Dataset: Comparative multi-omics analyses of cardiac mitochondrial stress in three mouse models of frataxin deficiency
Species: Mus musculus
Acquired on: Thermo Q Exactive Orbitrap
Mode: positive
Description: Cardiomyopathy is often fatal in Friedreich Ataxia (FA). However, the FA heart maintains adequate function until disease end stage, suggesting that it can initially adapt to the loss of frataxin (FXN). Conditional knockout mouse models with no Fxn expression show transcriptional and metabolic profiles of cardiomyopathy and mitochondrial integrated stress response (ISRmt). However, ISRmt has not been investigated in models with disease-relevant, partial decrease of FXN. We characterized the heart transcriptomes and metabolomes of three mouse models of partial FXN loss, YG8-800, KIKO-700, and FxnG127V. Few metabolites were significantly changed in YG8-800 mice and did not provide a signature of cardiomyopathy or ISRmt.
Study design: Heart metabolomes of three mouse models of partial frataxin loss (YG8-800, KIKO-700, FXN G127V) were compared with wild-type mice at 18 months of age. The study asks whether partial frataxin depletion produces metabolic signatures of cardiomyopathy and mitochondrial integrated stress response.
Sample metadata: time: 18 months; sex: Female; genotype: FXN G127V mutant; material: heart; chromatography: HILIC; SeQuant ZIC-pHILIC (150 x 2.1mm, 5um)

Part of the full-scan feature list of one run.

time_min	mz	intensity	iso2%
2.80	244.035	6.1e4	-
2.80	122.547	5.3e4	-
2.80	203.008	5.1e4	-
2.80	216.123	4.7e4	-
2.80	200.145	2.9e4	-
2.80	255.119	2.8e4	-
2.82	254.115	5.9e4	-
2.82	130.123	3.1e4	-
2.84	176.128	3.1e5	-
2.84	183.149	3.4e4	-
2.84	266.196	3.3e4	-
2.87	314.232	7.6e4	-
2.87	211.112	5.8e4	-
2.87	255.065	4.6e4	-
2.87	237.148	4.1e4	-
2.87	132.011	4.0e4	-
2.87	189.073	3.6e4	-
2.87	384.275	3.1e4	-
2.87	461.236	3.0e4	-
2.89	291.141	2.0e5	-
2.89	238.111	1.6e5	-
2.89	314.218	8.8e4	-
2.89	227.175	7.0e4	-
2.89	255.159	6.1e4	-
2.89	384.223	3.2e4	-
2.89	316.197	2.8e4	-
2.91	218.102	2.1e5	-
2.91	269.160	1.2e5	-
2.91	286.186	7.8e4	-
2.91	200.092	6.1e4	-
2.93	143.082	1.3e5	-
2.93	300.217	5.6e4	-
2.93	253.142	5.1e4	-
2.93	210.113	3.9e4	-
2.95	226.180	4.1e5	-
2.95	196.154	3.4e5	-
2.95	358.259	2.3e5	-
2.95	192.087	2.3e5	-
2.95	130.086	1.9e5	-
2.95	300.202	1.7e5	-
2.95	266.173	1.5e5	-
2.95	360.275	1.1e5	-
2.95	302.244	1.0e5	-
2.95	196.097	8.2e4	-
2.95	289.248	8.0e4	-
2.95	204.123	7.0e4	-
2.95	169.134	6.7e4	-
2.95	332.072	6.5e4	-
2.95	198.185	6.2e4	-
2.95	356.243	6.1e4	-
2.95	283.175	6.1e4	-
2.95	298.201	5.7e4	-
2.95	252.159	5.5e4	-
2.95	480.278	5.4e4	-
2.95	291.155	5.3e4	-
2.95	169.097	4.0e4	-
2.95	481.281	3.6e4	-
2.95	236.149	3.5e4	-
2.95	89.060	3.4e4	-
2.95	222.149	3.3e4	-
2.95	206.175	3.2e4	-
2.95	298.186	2.9e4	-
2.98	131.082	3.4e5	-
2.98	286.201	3.0e5	-
2.98	533.326	2.8e5	-
2.98	161.092	2.8e5	-
2.98	190.180	2.4e5	-
2.98	265.139	1.6e5	-
2.98	192.123	8.2e4	-
2.98	534.312	8.2e4	-
2.98	248.164	6.9e4	-
2.98	203.103	5.7e4	-
2.98	516.300	5.6e4	-
2.98	538.282	4.4e4	-
2.98	202.108	4.3e4	-
2.98	618.333	4.3e4	-
2.98	498.289	3.5e4	-
2.98	267.128	3.3e4	-
2.98	402.285	3.2e4	-
3.00	274.201	1.2e5	-
3.00	155.118	1.1e5	-
3.00	490.286	7.2e4	-
3.00	328.212	7.0e4	-
3.00	353.232	6.6e4	-
3.00	168.113	5.9e4	-
3.00	225.133	5.2e4	-
3.00	230.175	4.8e4	-
3.00	270.191	4.7e4	-
3.00	206.140	4.2e4	-
3.00	284.186	2.8e4	-
3.04	183.113	3.6e4	-
3.06	162.113	3.2e5	-
3.06	168.077	1.3e5	-
3.06	114.062	3.9e4	-
3.09	374.254	4.0e4	-
3.11	234.149	3.3e4	-
3.18	190.107	1.0e5	-
3.18	218.970	6.4e4	-
3.18	160.043	3.0e4	-
3.20	208.155	3.4e4	-
